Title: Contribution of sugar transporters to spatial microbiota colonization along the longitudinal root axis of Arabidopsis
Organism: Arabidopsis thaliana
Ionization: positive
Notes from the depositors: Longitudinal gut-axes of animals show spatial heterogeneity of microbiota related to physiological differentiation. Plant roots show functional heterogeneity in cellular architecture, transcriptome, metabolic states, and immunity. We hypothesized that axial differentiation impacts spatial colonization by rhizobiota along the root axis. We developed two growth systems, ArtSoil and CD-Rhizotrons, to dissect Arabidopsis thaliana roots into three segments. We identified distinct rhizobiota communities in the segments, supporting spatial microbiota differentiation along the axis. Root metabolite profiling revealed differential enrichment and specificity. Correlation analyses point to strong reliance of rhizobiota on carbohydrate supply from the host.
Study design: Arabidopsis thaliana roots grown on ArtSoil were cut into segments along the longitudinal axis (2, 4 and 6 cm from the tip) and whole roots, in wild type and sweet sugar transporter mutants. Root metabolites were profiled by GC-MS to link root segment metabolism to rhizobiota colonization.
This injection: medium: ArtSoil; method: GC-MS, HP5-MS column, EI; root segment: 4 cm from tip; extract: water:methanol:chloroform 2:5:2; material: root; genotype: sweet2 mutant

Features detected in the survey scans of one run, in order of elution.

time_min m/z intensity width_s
8.58 180.9 1.3e3 1
8.58 180.0 2.3e3 2
8.60 201.1 2.3e3 1
8.62 232.1 3.0e3 2
8.62 142.1 1.4e3 2
8.62 260.1 1.5e3 1
8.62 258.0 1.4e3 1
8.64 155.1 6.9e3 2
8.64 83.0 5.1e3 2
8.64 173.1 4.6e3 2
8.64 156.1 4.0e3 2
8.64 68.0 1.9e3 2
8.64 128.1 4.8e3 2
8.64 112.0 3.7e3 2
8.64 98.0 3.0e3 2
8.64 169.1 2.8e3 2
8.64 82.0 2.2e3 3
8.64 111.1 2.1e3 3
8.64 141.1 1.8e3 2
8.64 174.0 1.3e3 2
8.65 101.0 7.3e3 2
8.65 293.1 3.6e3 2
8.65 124.9 1.6e3 2
8.65 294.1 1.3e3 1
8.65 217.1 5.0e3 2
8.65 88.0 3.2e3 2
8.65 96.0 2.8e3 2
8.65 104.0 1.0e4 2
8.65 373.1 6.9e3 2
8.65 91.0 6.4e3 2
8.65 102.0 6.1e3 2
8.65 138.9 4.9e3 2
8.65 106.0 4.6e3 2
8.65 251.9 2.9e3 1
8.65 92.9 2.8e3 2
8.65 295.1 2.2e3 1
8.65 359.0 2.0e3 2
8.65 81.0 1.8e3 2
8.65 92.0 1.7e3 2
8.66 161.0 7.9e3 2
8.66 176.0 7.7e3 1
8.66 297.1 7.4e3 1
8.66 89.8 5.2e3 2
8.66 387.1 4.8e3 1
8.66 237.0 4.3e3 2
8.66 143.0 3.3e3 2
8.66 311.1 2.3e3 1
8.66 388.1 2.2e3 1
8.66 215.0 2.2e3 2
8.66 312.0 1.9e3 2
8.66 281.0 1.6e3 2
8.66 95.0 1.3e3 4
8.66 237.9 1.3e3 1
8.66 162.0 2.8e3 1
8.66 187.0 1.4e3 2
8.67 280.0 1.3e3 2
8.70 224.0 3.9e3 2
8.70 254.1 3.3e3 2
8.70 238.0 2.7e3 2
8.71 146.1 7.6e3 1
8.71 286.1 5.2e3 1
8.71 144.0 3.6e3 2
8.72 116.0 2.3e3 3
8.73 129.1 4.3e3 2
8.73 101.0 3.7e3 2
8.73 141.1 1.3e3 2
8.73 173.0 8.9e3 1
8.73 99.1 3.8e3 2
8.73 112.0 1.8e3 4
8.73 156.0 1.2e3 3
8.73 172.0 1.1e3 3
8.75 162.9 2.8e3 1
8.75 164.9 1.2e3 2
8.75 181.0 8.1e3 2
8.75 155.0 6.6e3 2
8.75 171.0 3.8e3 2
8.75 120.9 1.2e3 2
8.76 136.9 2.6e3 2
8.77 198.0 3.9e3 2
8.77 68.0 3.0e3 2
8.77 228.0 1.5e3 1
8.78 211.1 5.3e3 2
8.78 236.0 1.6e3 2
8.78 280.1 1.4e3 1
8.78 265.0 1.5e3 2
8.78 252.0 1.4e3 1
8.78 195.0 1.2e3 2
8.79 112.1 2.3e3 2
8.79 152.8 1.6e3 2
8.79 153.0 1.2e3 1
8.81 341.0 2.0e3 2
8.82 231.0 5.2e3 1
8.83 136.0 7.7e3 2
8.83 106.0 5.8e3 2
8.84 98.0 1.7e3 4
8.85 173.0 1.7e3 1
8.85 129.0 1.8e3 2
8.86 117.0 6.4e3 2
8.86 219.1 4.6e3 1
8.86 220.0 1.5e3 1
8.87 218.1 9.4e3 1
8.87 232.1 2.3e3 3
8.87 100.0 4.3e3 2
8.89 183.0 1.4e3 2
8.89 102.1 1.0e4 1
8.89 115.0 3.4e3 3
8.90 116.0 1.4e3 4
8.90 216.0 1.9e3 2
8.92 341.0 2.1e3 1
8.92 429.1 1.2e3 1
8.93 156.1 2.9e3 2
8.93 160.0 1.2e3 2
8.93 85.1 9.8e3 2
8.93 71.1 9.2e3 2
8.93 84.1 4.5e3 2
8.93 155.1 1.9e3 2
8.93 66.9 1.9e3 13
8.93 83.1 1.6e3 2
8.93 111.1 1.2e3 2
8.94 99.1 2.7e3 2
8.94 141.1 2.3e3 2
9.00 203.0 1.9e3 2
9.00 117.0 7.0e3 2
9.00 201.0 1.5e3 2
9.00 68.0 1.2e3 4
9.00 256.0 3.3e3 1
9.01 112.0 4.3e3 1
9.01 162.0 2.1e3 2
9.02 86.0 4.7e3 2
9.02 100.0 3.5e3 2
9.02 276.1 3.1e3 1
9.02 250.0 1.4e3 2
9.03 133.0 8.7e3 2
9.03 129.0 7.7e3 2
9.03 116.0 5.1e3 2
9.03 249.1 4.5e3 2
9.03 218.1 3.2e3 1
9.03 61.0 2.7e3 2
9.03 262.0 2.3e3 1
9.03 143.0 1.6e3 3
9.03 203.0 1.2e3 2
9.04 173.0 6.7e3 2
9.04 145.1 2.0e3 2
9.04 88.9 1.5e3 2
9.04 183.0 4.9e3 2
9.04 111.0 2.3e3 2
9.04 81.0 1.5e3 2
9.04 109.0 2.2e3 2
9.04 156.1 2.2e3 2
9.04 217.0 1.7e3 3
9.08 98.0 1.9e3 2
9.09 325.0 7.9e3 2
9.09 431.1 5.6e3 1
9.09 266.9 1.2e3 2
9.10 116.0 3.5e3 1
9.11 240.0 1.8e3 2
9.11 144.0 1.3e3 1
9.13 111.0 1.6e3 3
9.13 112.1 2.1e3 2
9.14 84.1 5.3e3 2
9.14 70.1 5.1e3 2
9.14 169.1 2.3e3 2
9.14 113.1 6.3e3 2
9.14 99.1 5.1e3 2
9.14 155.1 3.5e3 1
9.14 83.0 2.7e3 2
9.14 185.0 1.8e3 2
9.14 141.0 1.6e3 2
9.14 201.1 1.3e3 1
9.14 254.1 3.3e3 1
9.14 203.1 1.4e3 2
9.14 239.0 1.4e3 2
9.16 170.0 1.6e3 1
9.16 180.0 2.3e3 1
9.17 217.0 1.4e3 2
9.17 261.0 1.2e3 2
9.17 66.9 2.1e3 3
9.22 221.0 2.6e3 1
9.22 183.0 2.5e3 2
9.22 207.0 3.3e3 2
9.24 71.1 6.4e3 3
9.24 85.1 5.1e3 3
9.26 129.0 1.9e3 2
9.26 144.0 1.2e3 2
9.27 100.0 3.2e3 2
9.27 186.0 1.4e3 2
9.27 227.1 6.8e3 1
9.27 202.0 2.1e3 1
9.28 190.0 2.2e3 2
9.28 189.0 7.9e3 2
9.28 292.1 7.8e3 1
9.28 205.0 3.1e3 1
9.28 102.0 3.0e3 2
9.28 307.1 1.6e3 2
9.29 183.0 2.5e3 2
9.29 191.0 1.7e3 3
9.29 103.0 6.2e3 2
9.29 117.0 6.2e3 2
9.29 116.0 4.3e3 2
9.29 101.0 4.0e3 2
